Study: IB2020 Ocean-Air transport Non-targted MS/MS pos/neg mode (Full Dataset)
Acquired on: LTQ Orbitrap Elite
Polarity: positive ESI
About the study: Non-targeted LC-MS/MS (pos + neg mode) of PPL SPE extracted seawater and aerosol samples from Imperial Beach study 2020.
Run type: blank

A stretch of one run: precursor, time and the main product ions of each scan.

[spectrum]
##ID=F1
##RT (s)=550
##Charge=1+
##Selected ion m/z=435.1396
ProductMz	relative abundance
96.1278	6.4
145.9362	6.2
325.3939	6.9
369.0808	21.7
375.2483	16.0
377.2257	10.5
389.1067	30.3
407.1177	100.0
412.1235	34.7
430.1324	20.3

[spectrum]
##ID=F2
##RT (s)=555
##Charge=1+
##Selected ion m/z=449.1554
ProductMz	relative abundance
319.2225	8.4
369.0795	5.8
383.0931	13.8
389.2247	5.7
403.1232	22.9
408.1284	9.3
421.1334	85.9
426.1391	100.0
444.1485	82.9
449.1517	13.0

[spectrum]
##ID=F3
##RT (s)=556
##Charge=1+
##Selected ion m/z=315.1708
ProductMz	relative abundance
114.9612	4.0
153.1023	4.1
154.1084	48.4
170.0856	90.3
171.0893	6.7
186.1648	4.1
315.1708	100.0

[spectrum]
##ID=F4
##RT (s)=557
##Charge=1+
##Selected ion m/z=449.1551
ProductMz	relative abundance
319.2217	9.1
365.0847	7.9
369.6897	4.3
383.0969	17.0
403.1224	21.6
408.1299	13.2
421.1337	100.0
426.1395	75.5
444.1495	72.9
449.1491	9.6

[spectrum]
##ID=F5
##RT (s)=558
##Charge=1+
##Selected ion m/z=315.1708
ProductMz	relative abundance
114.9612	3.6
153.1022	3.8
154.1084	43.1
155.1121	3.4
170.0855	79.6
171.0891	6.2
186.1648	3.6
315.1707	100.0

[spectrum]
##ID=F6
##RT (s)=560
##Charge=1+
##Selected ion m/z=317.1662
ProductMz	relative abundance
153.1018	2.5
154.1082	36.0
155.1118	3.0
156.1148	2.3
170.0854	11.7
171.0889	4.3
172.0810	50.8
186.1643	3.0
317.1678	100.0

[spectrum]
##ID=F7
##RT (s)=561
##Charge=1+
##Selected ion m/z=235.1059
ProductMz	relative abundance
111.0533	17.1
151.0387	47.0
235.1057	100.0

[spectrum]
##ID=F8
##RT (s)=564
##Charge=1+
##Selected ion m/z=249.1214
ProductMz	relative abundance
58.0546	6.3
111.0533	25.5
125.8757	6.3
142.9641	6.7
161.7966	6.3
165.0554	15.4
175.1460	6.1
193.1216	100.0
220.9747	6.2
249.1227	80.8

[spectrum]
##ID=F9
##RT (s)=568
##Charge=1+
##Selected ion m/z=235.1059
ProductMz	relative abundance
111.0533	16.7
151.0388	45.3
235.1058	100.0

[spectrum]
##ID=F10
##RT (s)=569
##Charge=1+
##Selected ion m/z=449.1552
ProductMz	relative abundance
383.0972	13.5
403.1234	27.3
408.1263	4.4
421.1341	100.0
426.1394	34.9
444.1502	25.6
449.1529	4.7

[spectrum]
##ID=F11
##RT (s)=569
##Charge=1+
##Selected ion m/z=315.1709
ProductMz	relative abundance
154.1083	35.8
170.0855	65.3
186.1647	2.9
297.3347	2.9
315.1706	100.0

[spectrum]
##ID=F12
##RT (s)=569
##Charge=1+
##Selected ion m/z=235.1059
ProductMz	relative abundance
111.0533	17.0
151.0387	45.9
235.1057	100.0

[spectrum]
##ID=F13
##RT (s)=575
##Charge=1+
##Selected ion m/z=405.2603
ProductMz	relative abundance
125.1143	4.6
149.0174	4.9
205.0807	30.3
223.0926	3.2
305.1693	66.4
328.0121	3.2
347.2546	6.8
405.2568	100.0

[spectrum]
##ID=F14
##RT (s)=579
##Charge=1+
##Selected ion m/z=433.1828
ProductMz	relative abundance
83.0851	10.9
313.1613	11.8
319.1884	9.2
334.0470	8.4
345.2743	13.6
351.1777	8.4
373.2300	11.8
375.2499	15.7
403.1920	12.0
415.2724	100.0

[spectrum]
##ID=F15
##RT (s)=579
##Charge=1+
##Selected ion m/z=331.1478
ProductMz	relative abundance
114.9609	10.2
115.9672	4.4
116.9735	4.3
170.0853	100.0
181.0866	8.4
202.1416	26.9
331.1473	75.2

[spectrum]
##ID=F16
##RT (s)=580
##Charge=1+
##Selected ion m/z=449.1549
ProductMz	relative abundance
100.9690	8.1
316.0861	12.4
361.2351	7.5
383.0984	16.4
389.0961	41.2
403.1208	40.7
421.1333	100.0
426.1403	24.9
444.1457	8.6
449.1543	94.3

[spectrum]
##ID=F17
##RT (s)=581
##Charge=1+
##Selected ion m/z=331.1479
ProductMz	relative abundance
145.9902	15.5
154.1081	26.1
164.0008	46.6
170.0853	36.3
179.0529	40.5
186.1645	35.8
202.1416	67.9
234.1135	10.5
331.1475	100.0

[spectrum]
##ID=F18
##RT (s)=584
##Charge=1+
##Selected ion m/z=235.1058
ProductMz	relative abundance
111.0533	17.4
151.0387	49.5
235.1058	100.0

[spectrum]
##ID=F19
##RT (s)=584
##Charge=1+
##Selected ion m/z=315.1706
ProductMz	relative abundance
114.9611	2.9
153.1017	3.2
154.1081	36.0
170.0852	65.0
186.1649	3.0
315.1696	100.0

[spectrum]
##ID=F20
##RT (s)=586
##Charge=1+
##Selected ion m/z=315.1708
ProductMz	relative abundance
114.9608	2.9
153.1016	3.3
154.1081	33.2
170.0853	63.3
186.1649	2.6
315.1702	100.0

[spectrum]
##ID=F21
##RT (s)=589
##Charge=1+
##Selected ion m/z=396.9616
ProductMz	relative abundance
56.0356	3.6
65.9262	4.1
80.8860	3.7
119.8817	3.8
189.7722	4.5
249.7277	4.1
268.0474	3.6
347.3599	3.7
379.3131	22.4
396.9614	100.0

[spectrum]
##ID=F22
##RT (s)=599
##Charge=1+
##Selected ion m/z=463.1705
ProductMz	relative abundance
291.2289	5.8
349.2712	8.8
363.2859	5.1
397.1130	12.4
417.1375	24.3
435.1489	100.0
440.1539	31.6
458.1654	28.9
463.1772	4.4

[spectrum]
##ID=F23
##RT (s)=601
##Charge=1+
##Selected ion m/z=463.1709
ProductMz	relative abundance
291.2278	4.4
349.2709	4.1
381.1154	4.2
397.1124	15.6
401.3382	6.3
417.1379	30.8
435.1487	100.0
440.1541	16.3
458.1643	15.0

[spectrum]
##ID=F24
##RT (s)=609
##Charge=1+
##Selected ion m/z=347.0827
ProductMz	relative abundance
65.0705	0.6
97.8690	0.7
106.1374	0.6
128.0706	0.7
146.0907	0.7
148.9512	0.8
169.9678	0.9
347.0823	100.0

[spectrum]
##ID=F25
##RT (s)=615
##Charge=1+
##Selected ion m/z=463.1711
ProductMz	relative abundance
139.1447	5.3
152.8438	7.0
250.7565	5.4
397.1105	22.1
399.1289	10.8
417.1382	41.8
435.1494	100.0
435.9995	5.9
440.1544	10.8
458.1620	11.8

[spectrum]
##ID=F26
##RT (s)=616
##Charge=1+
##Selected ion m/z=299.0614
ProductMz	relative abundance
54.9508	69.5
64.9307	96.8
127.8574	86.6
186.0477	92.0
193.0379	95.5
202.0519	100.0
218.7947	87.7

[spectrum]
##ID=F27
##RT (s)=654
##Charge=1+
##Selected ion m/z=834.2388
ProductMz	relative abundance
91.0571	33.6
167.0552	56.5
239.0948	87.1
299.0613	100.0
300.0619	36.4
301.0592	42.9
355.0696	86.4
356.0701	42.5
357.0677	52.9
359.0280	47.3

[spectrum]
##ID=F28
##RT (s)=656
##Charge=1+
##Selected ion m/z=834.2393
ProductMz	relative abundance
91.0570	31.4
167.0551	52.6
239.0946	85.5
299.0611	100.0
300.0617	36.2
301.0587	39.1
355.0692	68.7
356.0698	38.7
357.0673	49.5
359.0276	40.8

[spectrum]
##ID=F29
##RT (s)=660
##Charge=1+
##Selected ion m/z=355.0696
ProductMz	relative abundance
73.0465	7.8
91.0570	100.0
114.0731	11.9
268.9779	30.0
285.0093	74.6
286.9887	20.4
303.0197	45.9
304.9987	4.8
355.0697	77.3

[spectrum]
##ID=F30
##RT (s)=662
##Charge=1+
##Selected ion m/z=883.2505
ProductMz	relative abundance
113.8622	87.1
118.1257	88.6
120.0308	100.0
153.0030	88.3
284.2155	88.4
327.7981	89.6
460.4697	92.5
491.1261	94.4
734.6805	89.7
825.0399	90.7

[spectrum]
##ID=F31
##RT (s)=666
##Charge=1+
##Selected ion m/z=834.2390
ProductMz	relative abundance
167.0551	58.5
225.0424	35.9
239.0946	84.2
299.0611	100.0
300.0613	35.7
301.0587	44.2
355.0692	80.4
356.0698	42.4
357.0672	59.5
359.0277	40.0

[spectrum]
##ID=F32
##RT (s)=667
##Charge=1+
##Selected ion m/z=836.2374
ProductMz	relative abundance
167.0550	79.8
239.0947	81.8
241.0912	55.9
299.0609	82.8
300.0612	64.6
301.0584	91.5
355.0694	56.5
356.0696	43.5
357.0670	100.0
361.0256	53.1

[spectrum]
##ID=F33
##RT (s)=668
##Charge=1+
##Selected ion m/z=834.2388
ProductMz	relative abundance
167.0551	50.0
225.0425	31.9
239.0947	82.9
299.0612	100.0
300.0618	33.8
301.0587	42.8
355.0694	79.6
356.0699	35.9
357.0672	57.3
359.0279	44.6

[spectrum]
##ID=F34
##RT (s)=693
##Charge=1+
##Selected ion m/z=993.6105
ProductMz	relative abundance
201.1112	3.6
313.2366	11.0
401.2149	3.3
481.2761	16.3
535.3228	18.4
536.3231	3.9
681.3785	10.4
682.3697	3.5
735.4156	4.3
993.6086	100.0

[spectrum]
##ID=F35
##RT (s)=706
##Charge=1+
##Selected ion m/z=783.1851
ProductMz	relative abundance
65.9548	0.8
123.8525	0.7
194.2224	0.8
219.9044	0.8
316.1805	0.9
372.8954	0.8
483.5174	0.8
578.0421	0.8
619.6593	0.7
783.1841	100.0

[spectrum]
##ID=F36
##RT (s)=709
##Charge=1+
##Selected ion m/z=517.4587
ProductMz	relative abundance
459.4164	44.3
517.4537	100.0

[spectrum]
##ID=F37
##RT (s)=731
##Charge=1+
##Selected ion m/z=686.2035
ProductMz	relative abundance
91.0569	45.3
167.0550	36.4
225.0423	30.9
239.0943	44.1
299.0607	29.5
355.0691	33.4
357.0670	28.5
359.0275	92.7
360.0276	51.3
361.0255	100.0

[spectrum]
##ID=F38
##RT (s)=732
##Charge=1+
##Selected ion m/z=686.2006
ProductMz	relative abundance
91.0571	43.1
167.0552	34.2
225.0426	24.6
239.0946	48.6
299.0613	19.7
355.0695	27.6
357.0670	30.1
359.0280	85.8
360.0282	45.1
361.0256	100.0

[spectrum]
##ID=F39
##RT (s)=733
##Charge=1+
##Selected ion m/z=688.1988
ProductMz	relative abundance
91.0569	46.9
167.0549	30.7
299.0605	35.0
301.0585	36.8
355.0693	31.4
357.0666	58.2
360.0265	38.2
361.0252	100.0
362.0256	44.4
363.0235	42.0

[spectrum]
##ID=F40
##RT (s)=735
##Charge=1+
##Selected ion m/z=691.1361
ProductMz	relative abundance
86.9541	5.2
100.0537	5.8
130.1186	5.4
154.1474	5.3
190.0321	5.9
325.1907	5.8
385.9740	5.4
625.3892	5.8
691.1364	100.0

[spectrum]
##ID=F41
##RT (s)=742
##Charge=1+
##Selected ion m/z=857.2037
ProductMz	relative abundance
79.8870	0.6
104.9649	0.5
159.9297	0.5
452.5363	0.5
491.8358	0.5
520.8101	0.5
553.4412	0.5
575.7552	0.5
842.1511	0.8
857.2029	100.0

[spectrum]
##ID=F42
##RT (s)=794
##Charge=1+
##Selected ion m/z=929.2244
ProductMz	relative abundance
122.1270	3.1
176.9720	3.4
226.7600	3.0
427.8016	3.1
440.2797	3.2
597.4578	3.3
659.4579	3.6
675.2976	3.0
878.8167	3.0
929.2240	100.0

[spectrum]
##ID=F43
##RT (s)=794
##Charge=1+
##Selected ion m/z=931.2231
ProductMz	relative abundance
85.9320	1.0
114.8527	1.0
309.2758	1.0
541.9932	0.9
805.3209	0.9
915.1743	1.4
916.1896	0.9
929.2224	4.4
929.6813	4.9
931.2219	100.0

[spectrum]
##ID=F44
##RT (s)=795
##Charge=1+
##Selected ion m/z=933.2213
ProductMz	relative abundance
80.8740	2.4
186.9853	2.4
201.8342	2.8
261.2436	2.3
354.0470	2.7
402.2580	2.3
426.0078	2.6
467.0520	2.5
739.0574	2.6
933.2206	100.0

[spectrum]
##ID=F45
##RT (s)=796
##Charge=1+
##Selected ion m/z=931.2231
ProductMz	relative abundance
93.1073	1.4
271.1029	1.3
280.3379	1.3
437.9924	1.3
451.7437	1.5
485.4287	1.5
691.0372	1.3
907.2493	1.4
929.6639	5.8
931.2214	100.0

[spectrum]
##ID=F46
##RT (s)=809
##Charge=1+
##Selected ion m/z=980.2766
ProductMz	relative abundance
91.0574	15.5
167.0547	51.3
221.0842	13.7
225.0419	33.4
239.0941	72.0
299.0608	100.0
344.9766	19.9
355.0689	47.2
359.0274	96.6
415.0361	15.1

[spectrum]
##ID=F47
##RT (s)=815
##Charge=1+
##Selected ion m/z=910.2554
ProductMz	relative abundance
167.0554	55.6
239.0945	81.6
241.0918	47.5
299.0611	67.9
301.0583	61.9
355.0689	45.3
357.0667	52.4
359.0280	67.2
360.0293	55.3
361.0255	100.0

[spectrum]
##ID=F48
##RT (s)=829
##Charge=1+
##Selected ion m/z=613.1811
ProductMz	relative abundance
91.0570	57.9
239.0943	54.1
240.0957	40.7
241.0916	35.9
300.0610	34.5
301.0590	38.0
355.0682	36.9
356.0695	70.6
357.0670	89.0
358.0672	100.0

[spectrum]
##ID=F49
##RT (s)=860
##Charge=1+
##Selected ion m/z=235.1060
ProductMz	relative abundance
111.0533	18.7
113.9633	2.7
131.9738	3.9
151.0387	49.0
229.9266	2.1
235.1057	100.0

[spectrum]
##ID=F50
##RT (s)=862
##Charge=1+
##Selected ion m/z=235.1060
ProductMz	relative abundance
111.0532	16.8
131.9737	3.8
151.0386	49.1
229.9266	2.2
235.1056	100.0

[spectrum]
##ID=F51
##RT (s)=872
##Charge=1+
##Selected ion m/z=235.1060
ProductMz	relative abundance
111.0532	16.6
131.9740	2.0
151.0387	48.6
235.1057	100.0

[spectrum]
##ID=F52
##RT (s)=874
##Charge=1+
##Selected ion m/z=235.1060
ProductMz	relative abundance
111.0533	16.9
151.0387	50.3
235.1057	100.0

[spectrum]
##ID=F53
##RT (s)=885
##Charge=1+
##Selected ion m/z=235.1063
ProductMz	relative abundance
111.0532	16.3
113.9630	1.9
151.0386	48.1
235.1056	100.0

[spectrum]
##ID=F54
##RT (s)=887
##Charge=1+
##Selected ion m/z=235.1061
ProductMz	relative abundance
111.0532	16.6
131.9740	2.2
151.0386	47.3
229.9274	2.0
235.1055	100.0

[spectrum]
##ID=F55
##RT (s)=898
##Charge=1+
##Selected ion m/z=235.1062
ProductMz	relative abundance
111.0532	14.5
131.9736	1.9
151.0387	45.0
235.1057	100.0

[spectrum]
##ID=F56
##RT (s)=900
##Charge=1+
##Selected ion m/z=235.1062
ProductMz	relative abundance
111.0532	16.6
151.0387	51.7
235.1057	100.0
